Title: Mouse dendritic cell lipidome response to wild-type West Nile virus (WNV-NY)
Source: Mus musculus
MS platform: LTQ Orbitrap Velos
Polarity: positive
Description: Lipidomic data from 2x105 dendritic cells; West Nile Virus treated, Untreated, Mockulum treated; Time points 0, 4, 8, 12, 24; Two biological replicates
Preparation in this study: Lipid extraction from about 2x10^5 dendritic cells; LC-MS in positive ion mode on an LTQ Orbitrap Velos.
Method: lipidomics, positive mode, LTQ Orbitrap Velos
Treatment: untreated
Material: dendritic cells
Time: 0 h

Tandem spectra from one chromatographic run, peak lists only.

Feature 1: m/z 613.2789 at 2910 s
Mass;rel. int.
95.0864;12
97.1019;5
109.1022;8
123.1178;4
311.2976;10
312.3008;4
340.0082;16
444.1847;18
445.1873;25
500.2480;52
501.2511;100
557.3129;7

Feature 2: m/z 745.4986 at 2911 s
Mass;rel. int.
219.2076;100
604.6635;26
616.4677;5
633.1351;6
671.8883;7
672.5250;10
689.4420;40
715.5560;13
727.5260;12
728.4369;33
745.5027;58

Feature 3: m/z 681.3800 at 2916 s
Mass;rel. int.
397.3721;5
581.5132;5
616.3830;6
621.3657;14
622.3450;100
623.1954;5
625.4966;8
628.4601;4
645.6514;5
652.4479;5
662.9198;5
663.7238;10
664.5090;7

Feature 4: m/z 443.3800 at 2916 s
Mass;rel. int.
311.0857;7
367.1506;6
387.1187;100
388.1222;26

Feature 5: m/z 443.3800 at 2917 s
Mass;rel. int.
179.1415;5
311.3725;6
314.2772;5
335.4174;17
370.3542;6
371.3297;9
387.2056;35
388.2104;11
397.3906;5
407.3405;6
425.4049;100
426.3913;8

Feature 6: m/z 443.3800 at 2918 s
Mass;rel. int.
314.1869;9
317.3766;4
335.3401;21
353.4337;5
355.3015;5
369.3515;4
370.2474;13
371.2485;11
387.1232;48
388.1595;10
407.6947;7
425.3753;100
426.3773;18

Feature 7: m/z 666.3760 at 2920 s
Mass;rel. int.
271.2086;7
279.1175;9
335.1807;11
433.1587;5
453.1272;6
509.1909;39
565.2546;17
621.3172;100

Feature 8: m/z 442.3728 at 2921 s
Mass;rel. int.
219.1979;7
313.1806;28
342.2927;5
368.7260;22
369.3973;37
386.3446;8
387.1824;25
424.4271;100
425.4790;13

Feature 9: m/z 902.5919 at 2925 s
Mass;rel. int.
339.4016;54
395.4145;8
441.3366;9
527.6710;5
573.5127;5
603.6992;51
604.6226;15
615.5237;9
617.5543;8
621.3354;36
712.8867;7
782.6182;7
801.4491;10
817.6101;8
846.6917;12
863.0731;11
884.4252;8
885.8860;100
887.3666;7

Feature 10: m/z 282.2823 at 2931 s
Mass;rel. int.
95.0866;9
97.0659;3
97.1023;14
100.0768;6
109.1024;7
111.0817;6
111.1181;10
114.0926;11
121.1025;6
123.1182;5
125.0975;5
125.1339;4
128.1084;8
135.1183;10
139.1132;4
142.1242;7
149.1340;9
151.1497;3
153.1290;3
156.1399;5
163.1499;6
170.1557;4
177.1657;4
184.1714;3
191.1816;3
247.2447;29
265.2556;28
282.2823;100

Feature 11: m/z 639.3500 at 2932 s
Mass;rel. int.
91.1215;4
116.9314;5
122.9183;4
147.1232;5
235.2447;5
254.7108;4
304.7188;4
331.1337;16
350.4344;5
369.1913;6
377.0978;10
387.1956;8
433.1577;15
445.9445;5
448.5190;5
512.1514;6
526.1870;10
527.1912;38
569.6956;7
582.2542;16
583.2547;100
624.8847;5

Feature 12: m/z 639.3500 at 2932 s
Mass;rel. int.
433.1864;10
582.3228;13
583.2865;55
621.5992;8
622.3881;100

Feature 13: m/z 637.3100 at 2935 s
Mass;rel. int.
393.0909;7
525.1859;22
581.2497;100
637.3123;33

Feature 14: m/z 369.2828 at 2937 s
Mass;rel. int.
95.0867;77
97.1024;59
109.1025;82
111.1181;38
113.8533;13
121.1031;15
123.1182;33
131.0456;12
131.1101;13
135.1179;30
137.1329;27
147.1190;29
149.1343;29
151.1496;17
157.1479;11
161.1344;22
188.8790;12
213.0733;18
247.2442;15
306.9345;12
315.2568;21
324.3283;16
327.0811;100
340.3491;15

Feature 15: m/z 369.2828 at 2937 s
Mass;rel. int.
85.0871;21
111.1098;8
123.1283;4
163.1169;5
175.2108;7
189.1546;4
203.2531;6
215.2410;10
229.1482;5
253.2810;6
267.2923;14
271.3412;8
279.3397;4
281.2513;12
283.2017;4
285.3520;22
295.2849;8
297.3274;37
311.2929;6
312.3716;6
313.3198;20
315.3931;10
323.3257;13
327.2099;13
349.3847;6
351.3328;100
352.2512;12

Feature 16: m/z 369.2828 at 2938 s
Mass;rel. int.
109.1420;7
111.1358;5
126.9870;4
137.1270;4
211.1605;5
215.2140;4
229.1829;7
233.2915;5
243.2189;10
253.2308;5
257.2185;8
267.3233;18
281.2241;10
285.2852;11
287.1600;4
295.1716;9
297.2051;29
299.3600;6
309.3046;15
311.3384;7
312.7453;5
313.3802;15
324.3601;4
327.1862;18
351.3017;100
352.2776;4

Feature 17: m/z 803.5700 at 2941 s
Mass;rel. int.
95.9393;6
95.9441;5
104.0556;7
132.8420;6
167.9850;5
219.1765;100
220.1802;55
221.1826;25
277.3003;6
283.8430;7
320.1654;7
572.2948;7
690.5237;7
728.6621;6

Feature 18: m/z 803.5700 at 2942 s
Mass;rel. int.
203.0898;7
204.2158;6
219.1458;100
220.1848;84
221.1334;21
729.7488;8
730.5389;12
784.5554;5
785.7496;22
786.5881;50

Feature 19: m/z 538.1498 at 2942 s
Mass;rel. int.
95.0866;10
109.1022;7
135.1190;4
149.0464;10
151.0442;4
254.2509;21
271.2762;10
281.0530;6
281.2977;24
282.2818;100
283.0495;6
283.2849;17
299.0647;13
299.3086;42
300.0639;5
300.3117;9
301.0618;15
310.3122;17
346.9768;5
417.0379;11
447.3831;6
482.2196;6

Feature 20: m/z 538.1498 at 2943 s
Mass;rel. int.
253.2656;14
254.2448;10
281.2544;100
282.3396;38
283.2483;12
292.2245;31
299.3056;28
309.3548;16
310.3748;14
312.3556;5
327.3288;7
447.4348;12
448.5247;4
464.4775;8
465.4419;48
466.5309;16
475.4033;5
478.1419;7
482.3094;19
483.5446;5
493.4433;7
502.6075;4
505.1656;19
519.5295;31
520.5217;40
521.2488;96

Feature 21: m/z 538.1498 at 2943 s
Mass;rel. int.
253.3198;19
254.3085;9
256.3072;4
271.3045;5
281.2986;100
282.3295;46
283.2802;22
292.2451;29
299.2365;36
300.2061;6
309.3567;24
310.2460;10
312.2938;8
409.4601;5
419.4156;5
446.9752;7
448.5253;5
465.4610;60
466.4648;23
477.4701;5
482.3916;16
483.5906;8
493.5217;8
503.5833;5
505.1594;23
519.5292;62
520.6384;59
521.3042;90

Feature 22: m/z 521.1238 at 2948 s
Mass;rel. int.
95.0865;100
97.1022;75
109.1023;91
111.1180;57
121.1023;23
123.1183;63
125.1345;23
135.1173;25
137.1337;41
149.1337;16
152.8863;12
165.1656;16
237.2010;14
258.9330;12
264.2712;29
267.2342;14
282.2816;25
299.0630;16
311.2975;25
327.3397;20
385.3864;23
403.3971;48
413.3851;27
421.4431;31
431.3911;48
449.4042;18
449.4437;17
503.4507;22

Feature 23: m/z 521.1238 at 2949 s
Mass;rel. int.
207.0253;4
222.9716;16
281.0177;41
297.0143;16
298.9514;11
309.3234;4
403.4006;27
405.3881;9
431.3922;41
448.4678;9
449.4424;100
467.4511;7
485.5594;6
502.4064;15
503.3886;71
504.4911;9

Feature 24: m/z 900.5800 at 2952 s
Mass;rel. int.
424.2522;9
501.3580;19
518.3130;12
571.6995;18
577.4584;11
581.3944;9
587.2585;11
601.7572;71
603.3705;31
619.5914;10
621.3812;15
623.6125;23
627.5038;9
658.5982;10
672.7645;13
688.4980;22
704.6748;13
715.5503;21
717.1779;9
808.4717;9
837.6802;18
844.3187;37
865.6969;14
871.3022;14
882.5172;21
883.7037;100
885.6967;8
891.4584;8

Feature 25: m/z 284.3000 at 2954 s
Mass;rel. int.
88.1007;6
150.1328;4
186.1468;5
213.2351;5
247.2137;6
248.1982;19
249.2132;55
266.2556;37
267.2274;100
284.2982;56

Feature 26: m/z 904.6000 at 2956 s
Mass;rel. int.
549.3390;11
552.5908;12
553.6030;13
603.6528;34
604.6669;24
605.6011;98
612.2850;19
622.5769;17
631.6173;30
633.7465;19
636.5339;13
643.2114;10
654.8359;11
687.8671;14
702.4781;16
730.7916;10
744.9738;17
814.7213;12
817.4576;10
819.4718;10
848.8004;22
858.5864;12
861.5558;10
862.4578;15
874.7736;38
886.7461;80
887.6931;100
893.1797;15

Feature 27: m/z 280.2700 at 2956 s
Mass;rel. int.
95.0866;35
97.1023;18
100.0768;11
109.1024;31
111.1181;8
114.0926;18
119.0868;8
121.1025;15
123.1182;21
128.1083;17
133.1027;15
135.1184;16
137.1339;14
142.1242;12
147.1185;14
149.1341;18
151.1497;14
161.1344;15
163.1499;15
165.1655;14
175.1500;13
179.1815;13
184.1715;8
189.1658;10
221.2289;9
245.2292;82
263.2397;100
280.2666;93

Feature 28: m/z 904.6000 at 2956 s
Mass;rel. int.
365.1712;9
384.8645;14
398.0907;33
440.2431;15
472.4228;8
477.2999;7
497.9318;8
575.9491;7
603.6498;38
604.9495;21
605.7172;72
607.6915;13
647.4420;7
716.7065;7
740.7059;16
760.9978;16
772.8784;9
830.8802;16
833.5634;7
841.7582;19
846.9045;27
862.4889;17
869.7050;7
878.1637;15
887.0210;35
887.9248;71
888.8000;7
904.5896;100

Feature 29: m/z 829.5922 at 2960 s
Mass;rel. int.
203.1471;11
219.1754;100
811.6942;5
812.7091;5

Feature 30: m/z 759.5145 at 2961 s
Mass;rel. int.
184.0751;100
185.0786;13
219.1766;6
314.3089;22
325.3255;4

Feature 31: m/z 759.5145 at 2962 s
Mass;rel. int.
177.1200;7
184.0710;13
203.1146;6
219.0810;100
219.8270;4
574.1290;4
686.5011;12
740.9711;7
741.9117;18
742.5281;42

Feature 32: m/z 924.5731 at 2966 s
Mass;rel. int.
227.2467;39
233.0905;13
311.3171;27
488.4265;53
489.2466;21
592.6061;13
631.5768;27
643.4872;20
648.5232;10
662.5825;32
695.6951;11
706.3539;26
724.7056;16
739.6401;10
752.7728;22
775.6021;29
806.7228;16
822.6168;31
826.5757;17
832.7373;22
836.7870;14
845.6143;30
850.4188;22
864.3159;31
868.8318;11
888.9463;11
907.5175;100
915.7174;19

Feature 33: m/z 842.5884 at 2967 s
Mass;rel. int.
340.6897;21
368.3375;31
406.1823;29
435.8716;56
505.6148;25
526.4518;26
541.0181;25
571.4479;31
601.5110;28
624.5419;45
652.3645;26
659.3192;21
671.7174;24
692.2551;37
697.2893;19
715.1926;37
720.5074;28
767.7137;25
779.6478;31
782.7589;38
783.6628;29
786.5837;22
808.1553;30
808.9696;19
823.7806;22
824.7009;100
825.6816;73
832.8226;21

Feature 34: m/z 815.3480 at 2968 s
Mass;rel. int.
116.9692;32
184.0750;12
195.0380;100
219.1766;6
339.3289;10

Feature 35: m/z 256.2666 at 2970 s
Mass;rel. int.
57.0852;11
83.1110;11
85.0999;10
111.0794;28
111.9623;13
116.1135;12
130.1499;12
137.0838;17
139.1461;7
148.1209;19
169.2151;35
172.1650;11
177.1389;7
179.9343;28
183.1642;61
186.1676;37
196.1652;9
197.0178;11
199.1714;21
201.1248;37
203.1770;20
210.1995;63
214.2451;12
220.2297;22
221.2449;18
238.1502;100
239.1667;89

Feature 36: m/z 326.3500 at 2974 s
Mass;rel. int.
95.1205;5
97.1238;10
109.0898;6
123.1547;5
124.0548;5
125.0665;5
139.1832;6
222.2299;6
228.2419;6
234.2351;10
238.2977;5
239.2329;22
240.1966;100
251.0881;7
252.2768;10
255.3162;12
257.3034;13
258.2686;40
272.2982;87
284.2956;18
290.3605;10
291.2332;5
308.3321;55
309.3694;24

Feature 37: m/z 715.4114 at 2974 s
Mass;rel. int.
547.2224;15
603.2859;100
659.3484;92
715.4120;95

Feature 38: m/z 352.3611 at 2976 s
Mass;rel. int.
95.0952;9
97.0908;14
111.1374;8
125.1414;7
135.0803;13
137.0597;14
149.1475;15
156.1501;20
163.1750;15
167.1742;7
170.1123;20
179.1555;6
184.2314;38
191.2078;7
198.1057;56
212.1964;44
226.1765;51
247.1889;78
254.2201;83
264.1893;6
265.3038;38
268.2795;47
282.3477;52
296.2744;58
310.3833;19
317.3059;35
334.3606;40
335.2953;100

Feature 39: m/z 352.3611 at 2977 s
Mass;rel. int.
95.0843;6
109.1030;10
111.1172;12
121.1077;8
123.1391;6
125.1549;5
137.1322;7
151.0780;5
156.1754;17
163.1321;6
165.2121;9
170.1454;25
177.2136;10
184.1508;41
198.1191;54
205.2394;5
212.1568;37
226.1608;44
240.3008;30
247.2537;76
254.2611;40
265.2411;33
282.2355;33
296.2856;35
310.3198;14
317.3866;37
334.3029;49
335.3784;100

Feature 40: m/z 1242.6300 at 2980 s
Mass;rel. int.
263.1850;18
284.8962;57
353.2998;17
621.4198;100
622.3773;70
662.5043;20
725.3686;38
851.5968;14
911.5439;19
927.5259;28
932.8932;42
936.8649;34
983.2708;31
984.6036;20
1020.8489;12
1038.9865;22
1048.9213;14
1051.9282;31
1079.0381;26
1083.7837;45
1112.8939;27
1113.8257;19
1140.0905;15
1158.8062;26
1183.9108;14
1192.8734;41
1223.9617;47
1226.0573;18

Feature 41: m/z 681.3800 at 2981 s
Mass;rel. int.
194.9795;4
558.3203;5
616.2523;4
621.3829;13
622.3300;100
625.4246;6
662.9586;4
664.5331;6
672.9468;7

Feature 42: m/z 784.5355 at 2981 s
Mass;rel. int.
115.0767;7
117.0923;12
175.1346;7
184.0753;100
219.1766;15

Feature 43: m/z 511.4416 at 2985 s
Mass;rel. int.
367.3484;9
421.4228;11
439.4098;100
440.2056;4
455.1693;10
493.4578;47

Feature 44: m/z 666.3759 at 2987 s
Mass;rel. int.
271.2090;7
279.1175;8
335.1807;11
433.1591;5
453.1280;6
509.1908;36
565.2544;15
621.3171;100

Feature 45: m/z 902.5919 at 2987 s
Mass;rel. int.
222.0676;5
435.1986;5
514.3759;8
601.5155;7
603.5005;100
605.3278;14
621.3875;32
624.5244;10
662.5620;5
690.6118;7
830.6606;10
841.7616;6
842.8766;5
856.1272;5
886.0157;6
894.2405;5

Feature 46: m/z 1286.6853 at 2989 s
Mass;rel. int.
261.0136;17
300.2627;12
349.2660;20
353.2513;19
439.6565;23
478.2628;30
503.2841;36
534.4792;45
582.3273;14
583.2882;22
627.2434;22
683.4768;33
697.5406;23
880.6848;21
925.4241;59
1027.8771;83
1061.5446;38
1065.0576;51
1125.4946;15
1141.8906;48
1200.9197;44
1206.0775;20
1214.6932;61
1220.0511;40
1229.8726;100
1251.4194;17
1268.1530;91

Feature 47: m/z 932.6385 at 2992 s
Mass;rel. int.
312.2800;100
366.3260;13
496.3477;10
599.2711;4
621.3031;17
633.6615;5
635.5602;5
661.6091;14
714.5392;24
760.5245;7
897.5834;7
914.3088;8
915.6259;25
923.7820;5

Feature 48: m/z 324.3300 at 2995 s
Mass;rel. int.
88.1215;5
97.1327;8
125.1204;7
128.1461;5
128.9886;7
153.2012;7
167.2059;5
170.1316;7
177.1841;6
226.2089;12
233.2595;10
248.1740;4
250.1922;5
253.3037;14
255.1961;5
271.2795;100
272.7032;6
275.3414;6
282.2009;5

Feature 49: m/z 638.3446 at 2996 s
Mass;rel. int.
393.0917;10
394.0952;4
434.4119;4
525.1874;12
526.1887;28
581.2418;8
582.2513;100

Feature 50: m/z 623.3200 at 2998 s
Mass;rel. int.
147.1184;4
148.1217;1
189.1660;1
190.1692;1
245.0002;3
295.1135;1
296.1166;2
377.0960;2
378.0985;3
433.1588;15
434.1620;24
435.1648;10
566.2574;1
623.3241;100

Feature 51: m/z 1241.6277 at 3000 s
Mass;rel. int.
371.4054;8
424.3048;6
485.8138;15
548.8746;5
580.4594;6
596.5773;5
621.4163;100
663.5488;24
670.5120;5
700.8625;6
814.8256;9
895.7681;17
921.7706;4
981.4980;5
1051.7283;6
1064.0227;15
1070.8660;4
1108.9694;10
1112.9384;11
1146.9198;14
1168.2418;12
1182.0969;7
1223.9557;40
